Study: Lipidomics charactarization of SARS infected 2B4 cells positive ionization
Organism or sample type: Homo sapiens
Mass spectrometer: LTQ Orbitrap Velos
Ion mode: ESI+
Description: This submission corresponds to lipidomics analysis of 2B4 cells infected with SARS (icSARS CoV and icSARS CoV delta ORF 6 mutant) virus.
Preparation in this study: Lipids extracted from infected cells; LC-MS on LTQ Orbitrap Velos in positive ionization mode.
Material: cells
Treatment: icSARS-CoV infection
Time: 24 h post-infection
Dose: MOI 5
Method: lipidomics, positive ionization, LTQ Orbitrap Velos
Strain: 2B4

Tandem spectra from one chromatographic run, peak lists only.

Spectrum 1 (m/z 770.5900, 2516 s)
184.011  966
185.026  246
186.019  79
386.242  47
483.377  12
487.248  19
505.253  44
629.550  237
647.548  101
710.565  22
711.528  29
727.513  1000
728.221  41
752.466  11

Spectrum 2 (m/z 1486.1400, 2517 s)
692.583  134
693.628  122
717.566  65
718.626  863
719.649  227
720.628  199
732.654  99
742.633  107
743.849  50
744.726  122
766.692  139
767.664  207
768.641  1000
769.628  114
770.605  80
781.710  50
782.678  159
792.623  45
793.682  79
794.683  153
951.766  59
1427.247  142

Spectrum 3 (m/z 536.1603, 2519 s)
91.057  19
149.044  416
167.054  145
221.082  94
223.062  93
225.041  30
239.093  57
264.267  12
281.049  634
283.028  19
297.078  11
299.059  1000
326.963  34
341.015  76
344.973  239
355.067  20
359.026  156
403.238  14
415.033  350
423.204  26
479.267  200
480.270  69

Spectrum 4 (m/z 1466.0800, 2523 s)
692.692  154
693.683  229
694.694  235
706.649  217
707.582  150
718.674  868
719.616  1000
720.561  709
732.600  673
733.567  543
734.612  575
746.720  639
747.681  702
748.737  486
759.661  146
760.677  345
761.763  172
773.562  136
774.689  179
917.698  118
930.761  161
1407.155  177

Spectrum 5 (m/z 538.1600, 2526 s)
91.057  68
149.044  869
150.043  81
151.040  229
167.054  275
221.082  124
223.064  89
225.044  96
239.094  73
281.049  506
282.050  243
283.046  556
299.060  847
300.060  403
301.056  1000
343.013  69
344.973  196
345.974  131
346.971  513
361.022  129
417.033  200
481.274  255

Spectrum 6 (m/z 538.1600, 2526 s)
281.031  85
282.039  45
283.021  103
481.324  14
504.185  27
505.135  381
520.227  104
521.125  1000
521.746  40

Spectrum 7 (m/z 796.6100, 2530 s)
184.006  1000
184.998  175
185.985  48
655.548  52
673.549  12
736.604  16
737.529  15
753.506  130

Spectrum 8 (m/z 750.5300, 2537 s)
266.267  11
361.293  39
362.242  13
364.276  328
365.272  322
366.281  160
385.283  64
386.273  124
387.287  132
388.262  11
390.303  146
609.562  1000
610.305  32
731.604  12
732.570  155

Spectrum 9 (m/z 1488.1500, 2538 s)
716.660  95
718.601  466
719.626  821
720.629  490
732.672  65
733.678  163
734.688  95
742.720  230
744.701  122
746.663  206
768.657  661
769.643  1000
770.729  635
772.641  91
782.689  126
783.689  154
784.560  84
795.755  67
796.703  85
951.767  70
952.756  92
1429.303  176

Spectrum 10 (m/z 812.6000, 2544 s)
184.004  1000
184.994  199
185.999  49
605.646  11
627.565  178
671.502  15
714.590  12
753.514  26
769.506  15

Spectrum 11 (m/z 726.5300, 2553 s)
266.255  16
267.265  16
361.264  148
362.281  301
363.276  216
364.257  696
365.258  1000
366.230  528
366.921  28
585.532  32
667.513  27
708.560  329
709.539  11

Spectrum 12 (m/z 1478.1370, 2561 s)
716.729  20
718.618  1000
719.541  35
732.631  126
734.645  127
735.663  33
736.631  18
742.669  19
743.691  37
744.659  203
746.643  18
748.726  24
758.613  38
760.654  734
761.637  41
762.713  16
774.671  140
884.799  14
901.775  35
917.718  16
943.693  96
1419.230  64

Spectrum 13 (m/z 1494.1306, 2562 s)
732.681  16
733.712  35
734.619  835
735.681  16
748.636  135
759.768  14
760.631  1000
761.680  56
762.620  22
774.622  149
819.695  11
845.758  13
917.693  50
943.685  55
1435.109  63

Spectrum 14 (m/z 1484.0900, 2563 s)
690.603  88
692.739  60
716.594  468
718.707  831
719.560  45
730.704  117
732.642  81
742.599  444
748.658  45
764.774  45
766.661  631
768.734  1000
769.383  62
780.713  146
782.784  82
792.784  54
794.683  304
899.750  163
945.042  47
949.865  93
950.888  44
1425.197  114

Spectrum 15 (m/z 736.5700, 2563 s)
184.008  1000
185.024  299
186.026  121
359.224  31
378.265  101
497.347  14
498.331  11
718.535  22

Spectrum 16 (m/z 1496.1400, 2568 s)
734.611  533
735.595  837
736.630  458
748.607  76
749.691  138
750.669  54
760.637  604
761.617  1000
762.606  597
763.590  22
774.593  73
775.647  141
776.671  80
820.784  14
846.859  13
917.789  41
918.713  32
919.660  53
943.683  23
944.657  66
945.753  25
1437.122  132

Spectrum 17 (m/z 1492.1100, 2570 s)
706.674  19
731.675  68
732.621  932
734.622  234
735.279  14
745.668  12
746.621  127
748.608  42
758.619  239
759.629  20
760.643  1000
761.655  93
762.628  18
772.635  34
774.738  141
786.695  13
915.729  59
917.781  28
941.708  21
943.728  141
944.774  84
1433.171  86

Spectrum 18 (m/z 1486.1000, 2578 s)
704.858  61
706.745  131
716.615  290
718.662  1000
725.756  80
726.374  43
732.607  141
742.681  531
744.737  689
756.713  124
758.713  47
768.573  801
771.263  68
781.836  108
782.743  126
794.624  275
829.776  50
853.794  92
900.150  43
902.823  45
951.675  68
1468.093  68

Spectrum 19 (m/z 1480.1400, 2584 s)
718.628  772
719.605  1000
720.629  835
732.565  66
733.683  97
734.694  330
735.667  270
736.623  133
744.798  259
745.668  429
746.648  387
748.652  62
759.930  81
760.668  717
761.636  552
762.616  417
774.677  99
775.701  113
776.594  61
943.802  85
944.723  101
1421.152  146

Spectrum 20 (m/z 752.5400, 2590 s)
266.270  19
267.259  18
268.333  12
293.274  11
361.261  127
362.264  224
363.281  155
364.263  592
365.266  782
366.262  377
387.292  177
388.302  360
389.310  287
390.281  604
391.277  1000
392.280  579
583.492  12
611.571  102
693.522  27
733.620  19
734.571  596
735.487  13

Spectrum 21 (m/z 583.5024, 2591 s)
171.023  33
185.090  31
187.118  35
201.168  47
203.113  87
261.289  62
267.228  79
269.193  214
271.259  42
277.277  73
279.240  1000
281.284  32
285.150  147
287.309  52
305.253  37
425.424  54
491.485  151
493.574  32
509.587  73
527.379  438
547.542  51
565.537  341

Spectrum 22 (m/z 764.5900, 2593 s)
124.999  23
184.072  1000
185.075  413
186.076  410
187.080  107
188.080  16

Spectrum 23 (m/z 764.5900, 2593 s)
184.018  1000
185.011  469
186.027  485
187.014  140
188.004  14
378.328  15
404.383  15
498.435  13
499.439  15
507.501  10
524.381  10
609.643  19
623.522  69
705.490  58
721.499  14
746.591  11

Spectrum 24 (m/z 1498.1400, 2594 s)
734.631  278
735.626  660
736.628  813
737.634  618
738.644  157
749.658  78
750.642  116
751.713  117
752.758  37
760.726  266
761.641  586
762.669  1000
763.637  705
764.658  277
775.744  77
776.788  156
777.715  116
778.691  40
919.968  47
945.627  40
946.793  66
1439.263  133

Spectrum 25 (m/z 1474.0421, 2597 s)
706.638  346
714.699  422
730.740  322
731.696  195
732.670  220
738.674  204
740.754  250
744.764  888
748.637  308
760.625  424
767.782  184
768.746  876
769.712  468
770.781  1000
815.706  182
884.679  132
913.827  214
948.706  203
952.904  153
954.067  169
954.773  204
1414.157  364

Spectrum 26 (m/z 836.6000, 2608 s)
184.008  1000
184.954  137
185.964  25
550.422  10
651.581  356
761.676  14

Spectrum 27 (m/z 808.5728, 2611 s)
184.002  228
184.919  12
625.550  187
749.551  1000
750.581  22

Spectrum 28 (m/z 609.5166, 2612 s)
145.126  33
171.047  37
199.190  45
201.187  48
261.284  36
269.319  74
277.205  43
279.255  1000
281.296  36
285.203  63
287.353  53
293.157  39
305.265  174
311.238  59
313.264  44
331.305  31
355.073  404
371.259  30
517.545  35
535.637  47
553.442  126
591.578  312

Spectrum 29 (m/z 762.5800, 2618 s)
184.058  1000
185.038  300
186.033  123
497.434  11

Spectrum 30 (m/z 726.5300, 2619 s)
266.292  18
267.257  20
269.180  11
270.217  11
337.227  79
361.255  165
362.266  315
363.265  235
364.256  712
365.249  1000
366.252  571
388.242  12
390.275  405
546.553  20
585.559  667
667.502  20
708.557  395

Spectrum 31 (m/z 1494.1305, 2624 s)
733.758  23
734.637  911
735.669  22
748.603  138
760.639  1000
761.649  31
762.703  13
774.632  155
819.767  14
845.802  17
917.688  59
943.796  49
1435.230  64

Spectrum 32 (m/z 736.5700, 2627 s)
94.915  12
102.863  13
120.058  12
133.874  12
184.072  1000
185.075  267
186.076  101
241.185  10
293.192  13

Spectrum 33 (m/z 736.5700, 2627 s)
184.029  1000
185.014  333
186.017  133
378.305  15
497.431  11

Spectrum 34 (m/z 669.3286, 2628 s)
181.122  10
277.333  78
295.256  867
296.057  13
339.983  271
545.624  11
613.510  21
650.113  12
651.128  29
652.271  1000
652.959  19

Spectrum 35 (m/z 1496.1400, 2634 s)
734.639  505
735.621  836
736.617  482
748.619  52
749.632  125
750.621  57
760.644  496
761.635  1000
762.637  644
774.566  69
775.748  138
776.692  83
820.767  11
821.771  11
917.692  27
918.652  53
919.739  25
943.742  19
944.720  34
945.769  55
1436.614  20
1437.292  108

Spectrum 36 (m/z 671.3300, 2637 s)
277.330  31
295.257  413
296.288  146
297.320  217
340.033  92
341.047  53
342.024  141
615.271  19
653.126  55
654.288  1000

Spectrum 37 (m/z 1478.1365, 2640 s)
692.616  78
716.703  30
717.635  74
718.632  1000
719.533  16
732.722  118
734.649  107
743.725  13
744.635  168
746.613  15
748.742  28
758.673  28
760.664  754
761.678  58
762.725  30
774.672  121
786.702  68
787.656  16
803.787  14
901.785  38
943.831  82
1419.240  69

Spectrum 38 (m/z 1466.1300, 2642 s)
704.632  45
705.643  193
706.610  919
707.540  32
719.710  18
720.613  146
731.693  24
732.620  205
734.625  250
746.734  23
748.715  45
760.636  1000
761.644  278
762.708  50
774.656  157
775.768  36
889.798  57
915.669  17
917.740  28
943.704  228
944.732  207
1407.229  62

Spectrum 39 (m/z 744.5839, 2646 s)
184.025  1000
482.422  13
603.608  156

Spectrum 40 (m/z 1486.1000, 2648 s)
501.217  73
677.825  245
692.602  85
706.913  178
718.704  1000
720.683  84
727.001  255
742.549  232
744.797  309
754.683  172
766.640  342
768.638  838
770.512  152
782.688  104
794.692  414
827.849  93
865.723  128
909.854  180
925.562  84
951.780  234
962.656  71
964.885  134

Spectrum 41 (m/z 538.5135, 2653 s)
149.043  703
151.040  210
167.054  150
169.051  82
252.267  103
264.266  601
266.281  127
281.048  434
282.049  270
283.046  476
284.292  203
299.059  716
300.059  314
301.056  1000
343.012  89
344.973  108
345.974  76
346.971  393
361.023  89
417.031  414
521.914  124
538.513  446

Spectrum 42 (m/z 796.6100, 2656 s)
184.025  1000
185.026  107
186.022  24
508.410  11
653.664  34
654.578  42
655.598  340
737.560  29
753.560  16
779.229  18

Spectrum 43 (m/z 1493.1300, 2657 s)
706.639  137
707.693  130
731.689  50
732.628  984
733.620  1000
734.751  83
735.751  80
746.643  112
747.661  138
758.738  116
759.698  103
760.657  877
761.644  904
762.693  52
774.682  111
775.741  188
786.654  125
787.709  171
915.758  44
943.663  66
944.786  85
1434.144  119

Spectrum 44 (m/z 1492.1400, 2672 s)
705.660  16
706.620  122
730.589  18
731.855  56
732.605  1000
733.587  24
734.615  77
746.629  135
748.594  16
758.630  91
760.622  862
761.620  43
774.616  153
786.644  136
787.620  36
800.666  21
915.675  52
943.666  80
944.711  18
969.719  26
970.726  18
1433.151  68

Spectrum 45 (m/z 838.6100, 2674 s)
184.022  1000
184.991  223
185.993  45
524.440  12
525.469  16
627.595  12
652.628  11
653.618  290

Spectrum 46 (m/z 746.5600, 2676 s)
184.018  1000
185.010  47
186.023  15
386.214  10
577.570  56
603.558  48
604.617  65
605.593  551
623.555  24
703.507  244
746.549  13

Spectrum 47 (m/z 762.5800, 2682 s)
184.036  1000
185.020  313
186.012  121
378.277  322
385.268  125
498.456  10
577.583  15
621.615  10
744.603  56

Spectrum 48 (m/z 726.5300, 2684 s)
337.248  214
339.242  21
361.264  67
362.258  143
363.286  163
364.243  501
365.245  485
366.260  256
388.246  149
390.293  1000
585.554  842
667.482  36
708.556  313

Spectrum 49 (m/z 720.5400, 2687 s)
184.055  239
185.049  28
186.037  10
577.590  94
578.622  133
579.588  1000

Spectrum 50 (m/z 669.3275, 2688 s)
277.235  95
295.246  833
339.953  256
650.476  11
652.240  1000

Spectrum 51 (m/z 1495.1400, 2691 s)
732.668  30
733.642  58
734.620  913
735.636  880
736.642  13
748.708  132
749.724  147
760.658  996
761.645  1000
762.702  64
763.755  22
774.640  122
775.661  147
820.835  21
846.077  14
885.641  14
917.775  42
918.713  66
943.908  53
944.673  49
1435.530  15
1436.194  117

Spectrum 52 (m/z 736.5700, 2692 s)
124.999  13
184.072  1000
185.075  248
186.076  110

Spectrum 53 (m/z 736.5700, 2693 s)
184.027  1000
185.007  304
186.022  140
350.275  12
359.282  15
376.313  15
378.359  53
497.399  14
718.641  21

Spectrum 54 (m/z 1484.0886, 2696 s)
690.554  113
692.619  102
704.627  98
706.683  131
716.750  160
718.639  285
721.720  97
734.666  317
735.599  600
736.730  321
748.735  211
749.652  1000
750.626  347
762.603  236
766.702  257
768.669  375
792.722  155
794.631  199
808.694  94
860.628  92
918.816  132
1425.353  99

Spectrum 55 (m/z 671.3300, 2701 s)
277.240  79
278.271  27
279.297  32
295.329  451
296.278  166
297.291  181
340.092  79
340.963  48
342.073  154
475.444  11
615.525  16
652.867  71
654.258  1000
654.953  15

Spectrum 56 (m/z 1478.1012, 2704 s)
692.660  106
706.718  15
716.741  15
717.642  57
718.614  1000
719.649  26
732.698  142
734.639  63
744.717  126
745.711  15
746.651  28
748.632  29
758.743  21
760.616  751
761.629  46
762.734  37
772.635  27
774.688  125
786.627  83
787.539  17
943.770  95
1419.279  50

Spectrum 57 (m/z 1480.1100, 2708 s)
706.720  222
707.579  90
718.665  287
719.653  1000
720.641  797
732.703  306
734.683  541
735.709  60
745.675  164
746.683  347
748.740  268
760.708  984
761.590  512
762.674  333
774.749  171
775.820  116
776.730  75
786.869  79
787.588  170
788.825  82
944.836  98
1421.195  192

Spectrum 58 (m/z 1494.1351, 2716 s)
706.647  12
707.717  26
732.665  58
733.669  106
734.641  826
735.630  20
746.807  12
748.611  150
759.771  12
760.660  1000
761.698  104
762.750  40
774.646  149
775.677  29
786.717  12
787.762  19
788.573  21
884.645  10
917.692  65
943.755  56
944.737  15
1435.169  69

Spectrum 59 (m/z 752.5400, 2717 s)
359.266  74
360.277  129
361.280  105
362.291  33
363.299  204
364.263  197
365.278  261
366.270  128
387.320  57
388.314  107
389.323  84
390.289  734
391.291  126
392.306  361
393.314  460
394.305  287
486.317  12
611.590  1000
693.648  11
733.596  10
734.606  361

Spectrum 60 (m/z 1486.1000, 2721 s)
692.702  344
706.711  146
716.565  158
717.839  123
718.689  504
720.702  189
732.525  119
735.675  94
742.610  200
744.747  296
750.830  118
752.970  114
766.627  124
767.645  190
768.651  1000
770.809  585
782.630  356
784.749  480
794.690  568
933.615  115
966.865  163
1427.422  472
